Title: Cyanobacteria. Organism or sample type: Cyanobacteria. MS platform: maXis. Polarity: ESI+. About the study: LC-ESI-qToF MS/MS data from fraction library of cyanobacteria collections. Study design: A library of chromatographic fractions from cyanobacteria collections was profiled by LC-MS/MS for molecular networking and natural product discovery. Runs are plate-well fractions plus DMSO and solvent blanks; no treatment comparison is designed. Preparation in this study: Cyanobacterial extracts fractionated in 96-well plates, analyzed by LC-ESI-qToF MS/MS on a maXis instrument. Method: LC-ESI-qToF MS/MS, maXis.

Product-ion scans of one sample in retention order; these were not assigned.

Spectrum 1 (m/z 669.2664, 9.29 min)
* 667.283|100
* 666.466|5
* 661.199|5
* 652.329|5
* 607.246|8
* 591.299|9
* 591.267|6
* 589.359|6
* 588.358|10
* 587.352|35
* 586.534|6
* 576.297|6
* 528.350|10
* 527.333|41
* 474.297|6
* 305.183|6
* 226.947|11
* 158.967|8
* 149.096|13
* 148.945|6
* 145.098|5
* 110.976|5

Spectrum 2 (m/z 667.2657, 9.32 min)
* 664.933|59
* 664.435|47
* 607.252|45
* 588.367|56
* 587.350|93
* 530.791|32
* 528.333|52
* 527.331|100
* 496.797|30
* 473.287|57
* 459.267|25
* 437.326|31
* 436.304|62
* 348.084|28
* 337.863|25
* 299.228|29
* 264.170|27
* 239.032|24
* 175.109|27
* 165.085|25
* 150.867|33
* 95.053|30

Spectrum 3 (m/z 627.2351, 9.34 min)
* 625.643|11
* 625.520|6
* 625.249|100
* 625.187|10
* 624.262|7
* 606.380|6
* 581.306|6
* 580.466|7
* 557.160|8
* 545.339|6
* 542.469|9
* 529.938|8
* 527.339|6
* 500.824|6
* 494.395|8
* 446.367|6
* 387.167|7
* 345.127|6
* 229.081|6
* 220.935|7
* 193.158|6
* 165.093|9

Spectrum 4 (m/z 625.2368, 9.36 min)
* 623.268|56
* 620.334|49
* 591.257|49
* 559.140|53
* 548.792|54
* 545.338|47
* 506.529|53
* 481.159|64
* 478.795|61
* 460.437|61
* 453.324|50
* 449.235|72
* 438.851|53
* 361.365|56
* 355.089|71
* 318.190|61
* 311.295|54
* 288.926|46
* 220.938|100
* 199.138|54
* 169.122|54
* 158.967|57

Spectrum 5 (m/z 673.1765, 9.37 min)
* 671.189|21
* 670.273|9
* 669.267|10
* 665.731|5
* 643.421|5
* 642.420|11
* 609.275|14
* 594.267|10
* 593.263|22
* 592.259|9
* 591.268|28
* 527.358|5
* 513.343|10
* 512.344|35
* 511.340|100
* 453.404|5
* 365.326|7
* 360.219|7
* 319.228|5
* 249.911|5
* 215.142|5
* 175.141|5

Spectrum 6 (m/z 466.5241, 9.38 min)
* 453.336|61
* 447.410|48
* 444.141|62
* 399.028|52
* 397.848|48
* 395.122|62
* 394.031|47
* 385.246|60
* 369.243|100
* 368.440|56
* 358.883|65
* 357.294|53
* 341.381|49
* 341.211|56
* 327.931|64
* 327.276|49
* 314.848|47
* 209.138|51
* 192.890|47
* 173.132|51
* 146.109|52
* 141.957|51

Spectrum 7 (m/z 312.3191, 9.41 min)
* 310.293|77
* 310.279|53
* 310.203|75
* 309.282|62
* 295.754|48
* 295.251|72
* 278.150|47
* 271.262|100
* 270.283|47
* 269.123|51
* 266.289|73
* 255.164|59
* 244.105|68
* 239.161|59
* 239.084|51
* 237.149|61
* 228.144|66
* 226.948|51
* 200.866|63
* 170.021|66
* 121.086|62
* 95.084|51

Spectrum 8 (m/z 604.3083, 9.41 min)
* 604.306|74
* 571.280|73
* 570.295|67
* 569.284|100
* 561.340|38
* 533.251|33
* 529.349|98
* 364.120|32
* 329.205|32
* 320.235|33
* 308.802|35
* 281.209|53
* 263.187|35
* 231.050|41
* 211.169|37
* 199.143|32
* 183.135|61
* 165.126|35
* 163.115|46
* 151.110|38
* 149.099|84
* 147.114|35

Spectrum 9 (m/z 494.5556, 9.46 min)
* 492.539|46
* 479.354|38
* 476.335|37
* 468.828|47
* 452.853|38
* 435.227|55
* 429.218|57
* 407.859|48
* 391.242|41
* 362.922|67
* 359.223|41
* 338.709|41
* 329.118|44
* 310.182|35
* 288.931|100
* 248.026|40
* 242.906|45
* 242.276|53
* 226.949|82
* 210.069|48
* 167.043|49
* 153.046|46

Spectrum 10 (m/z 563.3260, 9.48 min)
* 561.406|80
* 561.326|40
* 560.429|51
* 544.841|40
* 533.922|44
* 523.274|59
* 466.532|58
* 451.135|43
* 439.697|38
* 430.911|81
* 396.341|38
* 395.664|43
* 362.925|38
* 311.175|47
* 294.931|47
* 290.198|41
* 288.922|41
* 285.121|39
* 253.089|38
* 226.952|100
* 196.010|43
* 112.039|43

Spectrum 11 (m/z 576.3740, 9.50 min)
* 574.408|77
* 573.917|38
* 573.881|32
* 573.427|100
* 565.885|35
* 565.364|31
* 558.344|33
* 533.297|34
* 527.398|33
* 520.791|46
* 496.335|35
* 471.253|40
* 466.344|33
* 452.268|48
* 447.035|40
* 363.941|40
* 333.254|37
* 247.133|38
* 238.868|32
* 210.126|40
* 178.063|34
* 174.940|42

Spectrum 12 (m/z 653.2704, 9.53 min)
* 651.288|100
* 650.908|6
* 638.384|8
* 621.890|6
* 594.260|7
* 593.259|21
* 591.267|18
* 571.368|19
* 519.951|7
* 512.340|29
* 511.338|36
* 511.220|6
* 509.174|8
* 399.261|6
* 375.198|6
* 301.213|6
* 226.950|11
* 205.114|7
* 155.104|13
* 147.117|15
* 127.109|6
* 104.105|8

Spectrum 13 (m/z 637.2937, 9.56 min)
* 633.449|23
* 629.339|26
* 615.308|27
* 593.258|25
* 570.122|24
* 559.277|24
* 558.389|63
* 557.377|100
* 554.870|25
* 545.385|24
* 489.284|25
* 466.809|30
* 463.388|23
* 434.152|23
* 430.916|49
* 363.946|26
* 359.159|33
* 251.073|24
* 226.954|41
* 191.112|24
* 158.967|29
* 113.099|25

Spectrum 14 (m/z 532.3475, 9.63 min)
* 530.529|65
* 530.373|71
* 529.373|49
* 525.288|52
* 522.359|55
* 471.365|51
* 453.785|61
* 444.736|54
* 329.236|42
* 314.738|65
* 277.148|54
* 276.155|70
* 253.085|54
* 229.054|64
* 226.952|67
* 221.135|58
* 199.120|100
* 158.960|57
* 117.966|59

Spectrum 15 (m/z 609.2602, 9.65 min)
* 607.487|12
* 607.257|45
* 590.655|7
* 531.365|8
* 531.324|8
* 530.349|28
* 529.349|100
* 528.336|8
* 527.333|15
* 524.951|8
* 511.337|8
* 472.338|8
* 463.371|9
* 430.890|8
* 429.266|16
* 359.250|8
* 329.241|15
* 323.219|9
* 296.812|8
* 149.102|8
* 125.094|8
* 109.099|8

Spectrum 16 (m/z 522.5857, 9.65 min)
* 520.305|55
* 519.325|71
* 506.541|57
* 479.389|58
* 459.224|54
* 459.092|60
* 455.181|58
* 451.465|55
* 441.132|62
* 437.929|88
* 420.215|78
* 281.079|80
* 272.795|69
* 271.313|68
* 270.317|100
* 252.883|86
* 227.061|63
* 221.141|57
* 218.144|62
* 202.092|69
* 184.883|71
* 163.079|94

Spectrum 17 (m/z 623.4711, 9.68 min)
* 603.565|46
* 549.414|100
* 548.340|47
* 532.402|41
* 531.404|48
* 522.578|39
* 489.398|40
* 465.825|46
* 453.358|39
* 418.776|41
* 391.298|48
* 391.270|46
* 377.276|45
* 350.808|43
* 341.373|41
* 341.248|46
* 226.952|46
* 223.176|42
* 222.151|46
* 177.111|42
* 155.037|49
* 153.080|41

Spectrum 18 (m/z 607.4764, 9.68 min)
* 607.482|19
* 605.431|19
* 603.443|7
* 576.364|7
* 533.417|18
* 530.365|15
* 529.347|100
* 527.332|15
* 507.308|7
* 455.526|7
* 404.902|7
* 322.758|7
* 305.180|7
* 249.112|7
* 221.130|8
* 205.023|8
* 193.157|6
* 179.143|8
* 177.093|6
* 165.126|7
* 155.101|11
* 119.086|8

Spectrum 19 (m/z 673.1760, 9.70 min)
* 671.192|100
* 642.429|5
* 610.303|4
* 594.267|20
* 593.261|61
* 592.267|20
* 591.267|68
* 512.340|19
* 511.336|49
* 301.216|5
* 159.115|6
* 119.082|6

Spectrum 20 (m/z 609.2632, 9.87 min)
* 607.249|23
* 606.452|16
* 606.386|17
* 561.308|29
* 544.296|19
* 540.856|16
* 540.319|17
* 531.353|17
* 530.352|38
* 529.349|100
* 480.155|19
* 472.903|16
* 403.009|19
* 401.141|19
* 359.690|16
* 349.250|20
* 306.906|18
* 286.133|19
* 229.162|15
* 226.953|20
* 183.135|15
* 158.967|35

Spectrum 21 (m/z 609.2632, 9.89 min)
* 607.399|19
* 607.268|27
* 606.879|16
* 575.767|15
* 562.307|14
* 550.378|19
* 531.347|32
* 530.353|32
* 529.348|100
* 503.246|15
* 471.352|21
* 442.322|14
* 425.741|14
* 404.914|14
* 274.798|19
* 243.139|15
* 226.959|15
* 221.152|14
* 216.923|14
* 179.135|14
* 155.114|19
* 135.076|14

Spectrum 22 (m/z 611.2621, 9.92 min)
* 609.276|100
* 593.543|8
* 531.364|7
* 530.355|21
* 529.348|44
* 460.193|8
* 452.836|7
* 399.243|9
* 394.461|8
* 385.273|8
* 362.205|8
* 300.955|8
* 278.289|8
* 268.969|10
* 259.186|8
* 226.952|16
* 208.123|9
* 201.953|7
* 184.895|10
* 165.126|7
* 163.112|8
* 142.071|8

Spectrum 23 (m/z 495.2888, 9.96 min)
* 493.697|16
* 493.549|28
* 492.544|38
* 492.389|27
* 491.751|18
* 475.383|21
* 432.988|18
* 430.907|34
* 362.928|28
* 348.891|15
* 338.892|15
* 336.869|16
* 308.981|15
* 294.942|16
* 288.922|19
* 278.891|16
* 242.282|16
* 226.951|100
* 208.149|17
* 164.919|21
* 158.963|15
* 138.114|18

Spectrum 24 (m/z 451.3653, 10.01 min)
* 441.365|38
* 439.226|50
* 417.775|52
* 417.373|53
* 414.264|42
* 413.270|100
* 404.999|36
* 362.437|53
* 356.103|46
* 318.878|48
* 315.095|39
* 288.928|39
* 279.224|39
* 246.943|53
* 216.923|41
* 195.000|40
* 188.985|39
* 184.892|38
* 178.061|55
* 177.117|39
* 164.993|39
* 135.078|39

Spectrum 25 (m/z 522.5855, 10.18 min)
* 520.733|40
* 520.581|71
* 519.322|44
* 518.120|44
* 513.807|48
* 489.315|54
* 488.325|51
* 477.326|52
* 476.036|43
* 456.850|53
* 455.351|87
* 388.847|67
* 352.360|42
* 320.856|47
* 308.873|46
* 284.298|41
* 270.322|100
* 257.880|43
* 252.896|42
* 250.216|40
* 184.888|89
* 163.076|43

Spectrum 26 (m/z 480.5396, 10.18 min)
* 478.322|67
* 442.331|71
* 441.348|77
* 439.326|69
* 437.364|69
* 415.313|79
* 369.832|90
* 329.241|71
* 309.156|81
* 269.077|88
* 256.300|85
* 254.294|87
* 233.124|100
* 174.988|67
* 162.942|73

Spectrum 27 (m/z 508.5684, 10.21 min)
* 507.005|60
* 467.355|100
* 441.283|82
* 437.372|87
* 380.840|78
* 368.260|80
* 309.863|87
* 306.889|100
* 290.079|91
* 284.285|93
* 271.325|87
* 121.104|100

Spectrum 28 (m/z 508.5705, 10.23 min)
* 489.345|62
* 468.931|59
* 464.522|64
* 464.331|60
* 415.780|53
* 408.784|66
* 374.277|68
* 371.154|59
* 306.897|100
* 291.800|66
* 285.301|52
* 284.291|52
* 279.237|59
* 272.953|62
* 270.309|77
* 264.875|58
* 233.111|66
* 231.782|52
* 231.119|51
* 226.953|56
* 187.145|66
* 184.884|60

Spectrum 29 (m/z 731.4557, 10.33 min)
* 728.448|12
* 713.459|16
* 711.901|13
* 660.628|12
* 498.895|15
* 487.859|14
* 430.911|48
* 418.265|45
* 417.263|100
* 416.377|14
* 362.924|17
* 362.207|23
* 361.202|16
* 331.220|20
* 320.859|12
* 274.768|12
* 252.879|28
* 248.983|13
* 235.164|14
* 226.949|21
* 195.069|13
* 184.849|14

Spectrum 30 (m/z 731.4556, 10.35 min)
* 728.024|11
* 727.474|19
* 713.442|17
* 550.773|13
* 524.821|13
* 504.841|11
* 456.840|13
* 430.921|31
* 419.261|18
* 418.263|41
* 417.264|90
* 404.098|11
* 362.924|20
* 362.209|28
* 361.198|100
* 333.197|14
* 331.220|16
* 252.877|26
* 226.953|43
* 185.074|11
* 166.128|11
* 122.034|18

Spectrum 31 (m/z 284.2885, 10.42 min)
* 263.888|51
* 255.193|60
* 243.133|85
* 233.890|59
* 216.938|57
* 215.960|57
* 202.868|60
* 196.202|79
* 187.088|53
* 149.141|100
* 143.088|53
* 113.061|81
* 90.982|69

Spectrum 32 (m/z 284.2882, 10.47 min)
* 282.277|66
* 268.307|49
* 266.294|68
* 266.257|46
* 261.896|100
* 259.762|45
* 255.714|73
* 245.881|59
* 243.883|54
* 239.148|52
* 233.895|45
* 219.976|54
* 216.999|45
* 216.921|41
* 205.082|48
* 153.021|48
* 104.903|68

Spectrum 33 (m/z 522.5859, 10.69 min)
* 520.577|44
* 520.530|25
* 520.408|22
* 520.074|25
* 518.759|23
* 483.210|24
* 475.195|22
* 448.059|22
* 388.853|47
* 368.650|25
* 352.831|24
* 320.859|62
* 276.156|24
* 270.319|98
* 268.301|39
* 260.187|23
* 254.827|22
* 252.875|78
* 226.950|100
* 216.925|28
* 184.889|71
* 144.078|25

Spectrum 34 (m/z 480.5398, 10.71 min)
* 477.156|36
* 446.277|43
* 441.308|90
* 439.426|39
* 413.304|35
* 411.113|43
* 400.939|33
* 364.884|37
* 363.809|39
* 353.160|43
* 345.205|37
* 344.986|32
* 320.998|100
* 320.859|34
* 257.305|38
* 257.107|32
* 256.303|33
* 246.121|41
* 243.291|32
* 242.289|34
* 226.957|37
* 223.096|33

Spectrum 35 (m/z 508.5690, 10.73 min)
* 506.810|25
* 506.550|42
* 506.501|25
* 506.384|24
* 506.272|23
* 505.325|37
* 490.292|24
* 481.871|29
* 469.815|24
* 468.948|27
* 453.789|38
* 441.297|36
* 419.248|29
* 398.821|23
* 369.192|25
* 322.296|24
* 308.896|40
* 306.895|57
* 303.980|24
* 270.322|23
* 260.906|29
* 226.952|100

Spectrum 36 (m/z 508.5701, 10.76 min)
* 506.607|32
* 506.557|48
* 461.389|34
* 441.290|45
* 418.515|34
* 410.798|33
* 401.952|35
* 390.982|36
* 374.884|35
* 347.787|35
* 306.898|33
* 304.265|62
* 303.266|60
* 300.238|32
* 284.325|32
* 283.171|33
* 226.949|100
* 211.161|39
* 197.157|32
* 195.100|38
* 181.007|46
* 140.142|31

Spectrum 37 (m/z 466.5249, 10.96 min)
* 464.518|48
* 464.342|54
* 463.276|48
* 423.010|45
* 385.234|42
* 334.152|51
* 268.297|53
* 258.891|59
* 243.086|59
* 241.234|42
* 184.891|60
* 158.961|100

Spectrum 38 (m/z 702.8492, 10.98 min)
* 634.869|20
* 568.893|8
* 567.902|12
* 566.890|30
* 499.904|17
* 498.900|15
* 448.239|7
* 432.910|9
* 431.916|9
* 430.913|89
* 379.928|10
* 362.922|72
* 361.205|11
* 294.941|17
* 247.828|9
* 227.958|8
* 226.950|100
* 181.104|9
* 176.109|9
* 163.030|8
* 158.964|15
* 155.069|8

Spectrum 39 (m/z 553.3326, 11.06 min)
* 553.336|4
* 550.623|6
* 550.586|6
* 515.286|6
* 500.288|4
* 499.283|17
* 498.281|24
* 497.277|100
* 459.234|4
* 442.215|8
* 441.217|11
* 407.433|4
* 284.819|5
* 253.063|4

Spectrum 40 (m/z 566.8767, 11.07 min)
* 563.360|9
* 501.906|11
* 462.488|9
* 431.919|17
* 430.976|10
* 430.911|59
* 413.327|10
* 402.973|10
* 385.836|10
* 362.925|61
* 312.331|9
* 294.937|17
* 285.864|10
* 266.855|9
* 260.032|10
* 254.284|9
* 226.950|100
* 226.258|9
* 158.964|41
* 156.988|9
* 147.960|12
* 90.975|9

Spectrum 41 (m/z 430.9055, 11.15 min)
* 428.301|7
* 252.876|9
* 227.956|5
* 226.951|100
* 158.963|17

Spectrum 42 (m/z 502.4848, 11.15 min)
* 500.515|77
* 500.359|28
* 499.430|27
* 499.363|31
* 499.279|28
* 468.319|29
* 388.849|66
* 387.213|29
* 363.930|26
* 362.928|23
* 332.949|36
* 321.857|23
* 302.857|23
* 252.876|25
* 250.880|25
* 235.136|24
* 227.947|58
* 226.946|100
* 184.890|25
* 177.124|29
* 162.940|31
* 158.964|36

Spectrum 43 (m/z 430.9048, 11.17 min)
* 429.331|5
* 362.919|4
* 294.940|5
* 228.955|9
* 227.952|12
* 226.952|100
* 216.932|4
* 200.184|5
* 199.036|4
* 158.963|19

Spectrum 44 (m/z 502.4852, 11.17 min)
* 500.514|76
* 500.363|50
* 456.846|47
* 445.656|47
* 392.211|52
* 390.865|40
* 389.857|47
* 388.849|72
* 363.933|49
* 344.266|47
* 320.868|67
* 319.683|50
* 296.929|40
* 282.258|39
* 267.249|41
* 249.244|47
* 228.956|84
* 227.957|75
* 226.954|93
* 222.244|54
* 184.887|100
* 183.094|41

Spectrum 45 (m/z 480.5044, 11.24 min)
* 477.482|33
* 477.347|31
* 477.251|30
* 473.433|39
* 447.060|31
* 404.201|34
* 353.811|31
* 341.373|32
* 328.371|37
* 326.343|31
* 284.296|56
* 284.033|33
* 271.144|32
* 263.129|39
* 257.305|36
* 256.267|100
* 243.940|40
* 229.225|32
* 228.234|40
* 200.206|36
* 178.858|31
* 147.807|30

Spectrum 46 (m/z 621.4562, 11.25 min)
* 619.559|82
* 619.438|100
* 618.552|50
* 617.420|52
* 434.898|50
* 362.926|78
* 353.077|55
* 334.258|56
* 323.183|51
* 311.293|87
* 263.122|48
* 262.255|49
* 253.103|57
* 249.165|62
* 235.130|59
* 226.948|74
* 216.926|50
* 211.054|90
* 198.049|53
* 189.160|52
* 158.965|56
* 146.080|66

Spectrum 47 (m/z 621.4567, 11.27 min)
* 619.442|44
* 618.589|36
* 618.415|57
* 547.401|32
* 539.312|31
* 520.710|31
* 507.354|41
* 477.355|100
* 420.881|58
* 352.900|36
* 340.357|82
* 323.180|30
* 311.296|38
* 295.147|42
* 281.137|34
* 267.131|33
* 226.952|72
* 216.922|33
* 211.060|54
* 207.100|55
* 188.080|31
* 181.048|51

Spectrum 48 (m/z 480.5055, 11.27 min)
* 478.420|71
* 478.307|55
* 477.324|54
* 465.528|45
* 441.017|51
* 438.192|44
* 385.176|45
* 317.084|41
* 298.361|57
* 286.295|52
* 284.311|64
* 282.318|41
* 257.266|100
* 257.212|57
* 256.261|93
* 243.943|43
* 243.921|43
* 231.907|38
* 229.250|65
* 228.231|73
* 158.965|46
* 116.114|43

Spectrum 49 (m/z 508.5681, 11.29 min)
* 508.575|100
* 506.603|7
* 506.562|20
* 506.417|9
* 505.819|8
* 504.804|9
* 489.815|9
* 464.999|9
* 443.209|10
* 438.774|8
* 397.351|10
* 371.176|9
* 365.378|8
* 322.882|8
* 314.257|8
* 284.113|7
* 270.318|7
* 256.258|7
* 244.789|10
* 239.148|7
* 184.889|14
* 155.039|10

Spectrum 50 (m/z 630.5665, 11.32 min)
* 599.907|18
* 599.707|18
* 595.226|14
* 540.893|13
* 498.908|20
* 475.118|13
* 430.920|53
* 423.247|18
* 362.926|44
* 358.347|14
* 354.278|13
* 335.354|15
* 333.159|14
* 331.197|13
* 299.169|29
* 292.947|14
* 247.133|16
* 242.918|14
* 226.951|100
* 216.149|13
* 158.964|54
* 146.121|13

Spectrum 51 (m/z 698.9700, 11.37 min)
* 696.648|20
* 666.567|8
* 651.479|8
* 634.936|9
* 634.865|12
* 631.571|16
* 630.578|29
* 581.564|8
* 566.888|42
* 498.904|16
* 430.911|52
* 424.120|8
* 362.930|22
* 311.295|8
* 303.245|9
* 300.276|8
* 299.160|14
* 226.950|100
* 220.103|8
* 219.099|14
* 158.963|25
* 157.018|8

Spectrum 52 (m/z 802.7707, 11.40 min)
* 755.663|9
* 736.597|8
* 733.683|8
* 634.867|12
* 608.894|9
* 608.793|11
* 566.894|23
* 515.260|9
* 498.897|15
* 494.572|9
* 430.914|14
* 385.171|8
* 362.928|21
* 361.236|8
* 336.934|10
* 299.011|9
* 294.935|12
* 278.691|8
* 244.961|8
* 226.952|100
* 216.920|8
* 158.962|26

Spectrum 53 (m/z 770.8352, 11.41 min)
* 769.077|8
* 702.851|16
* 702.341|8
* 635.884|13
* 634.874|22
* 566.885|28
* 498.902|77
* 438.074|8
* 432.913|10
* 431.924|8
* 430.916|49
* 378.714|9
* 362.928|16
* 347.400|7
* 280.268|15
* 228.801|8
* 227.954|11
* 226.951|100
* 218.921|7
* 217.122|8
* 158.964|22
* 158.907|8

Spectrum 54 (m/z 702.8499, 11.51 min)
* 700.719|7
* 699.496|8
* 699.375|8
* 699.011|14
* 698.977|8
* 634.876|8
* 568.996|7
* 566.885|32
* 500.989|6
* 498.902|37
* 432.995|6
* 431.924|11
* 430.915|100
* 363.933|9
* 362.925|34
* 302.290|7
* 294.945|23
* 226.951|64
* 216.885|6
* 198.128|7
* 163.010|6
* 158.964|32

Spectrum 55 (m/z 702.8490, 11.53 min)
* 698.988|8
* 692.797|4
* 672.917|4
* 635.862|5
* 634.878|7
* 566.889|14
* 499.913|5
* 498.903|37
* 494.569|5
* 437.888|5
* 431.917|18
* 430.914|100
* 404.918|5
* 396.290|4
* 378.301|5
* 364.941|4
* 363.917|7
* 362.924|18
* 294.937|13
* 226.952|59
* 173.077|4
* 158.964|18

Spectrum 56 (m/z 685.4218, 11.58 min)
* 683.440|45
* 675.290|35
* 638.559|38
* 630.372|34
* 619.204|33
* 618.510|33
* 602.435|40
* 581.046|35
* 572.571|36
* 566.960|36
* 558.942|49
* 555.479|44
* 536.754|40
* 497.253|39
* 454.892|40
* 392.428|36
* 383.248|34
* 347.215|34
* 338.188|36
* 270.286|36
* 226.951|100
* 174.946|53

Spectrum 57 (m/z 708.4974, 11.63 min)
* 665.457|15
* 664.458|45
* 663.453|100
* 608.390|7
* 607.390|14
* 552.331|14
* 551.328|33
* 497.270|5
* 496.268|16
* 495.267|57
* 439.202|14

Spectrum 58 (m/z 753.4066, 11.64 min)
* 753.417|12
* 711.385|12
* 710.381|9
* 709.374|11
* 694.356|8
* 687.441|20
* 686.439|60
* 685.435|100
* 668.419|6
* 660.794|7
* 531.300|6
* 524.832|6
* 478.239|6
* 421.301|6
* 420.831|6
* 405.138|6
* 362.933|6
* 243.946|6
* 226.952|28
* 158.964|6
* 140.961|6
* 94.062|7

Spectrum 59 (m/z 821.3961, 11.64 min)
* 780.313|9
* 687.438|16
* 686.441|47
* 685.437|100
* 634.863|10
* 626.123|8
* 515.904|8
* 489.354|11
* 362.777|8
* 352.035|10
* 342.805|8
* 287.941|8
* 227.124|8
* 226.952|37
* 200.953|8
* 163.122|9
* 162.116|9
* 161.104|23
* 158.968|8
* 157.096|8
* 156.997|8
* 154.020|9

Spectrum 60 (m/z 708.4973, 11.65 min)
* 705.480|4
* 665.461|6
* 664.456|69
* 663.455|100
* 608.397|9
* 607.391|22
* 553.331|4
* 552.333|24
* 551.330|56
* 497.270|4
* 496.268|33
* 495.268|82
* 440.203|7
* 439.201|24
* 383.142|7
* 327.071|4
* 226.950|9

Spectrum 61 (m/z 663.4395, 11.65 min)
* 661.449|18
* 609.400|12
* 608.395|27
* 607.386|39
* 552.328|13
* 551.322|16
* 497.269|13
* 496.269|48
* 495.268|100
* 489.883|9
* 440.210|23
* 439.199|32
* 430.905|12
* 396.393|10
* 388.829|9
* 383.139|33
* 363.942|8
* 362.924|25
* 327.080|10
* 251.051|9
* 226.956|19
* 158.963|18

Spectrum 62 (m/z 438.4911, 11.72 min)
* 436.352|39
* 435.210|54
* 430.902|40
* 399.064|43
* 372.885|40
* 372.155|44
* 371.161|67
* 360.079|42
* 326.898|39
* 306.906|59
* 260.916|43
* 226.956|100
* 222.947|61
* 211.916|60
* 165.014|42
* 158.961|41

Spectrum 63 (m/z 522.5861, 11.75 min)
* 520.851|39
* 520.582|100
* 519.820|26
* 519.326|27
* 516.762|26
* 498.654|38
* 492.557|27
* 488.800|29
* 480.526|34
* 447.179|29
* 388.843|38
* 320.868|47
* 316.181|28
* 291.284|29
* 271.318|25
* 270.311|64
* 252.881|26
* 226.956|49
* 216.918|30
* 188.988|25
* 184.890|26
* 115.113|28
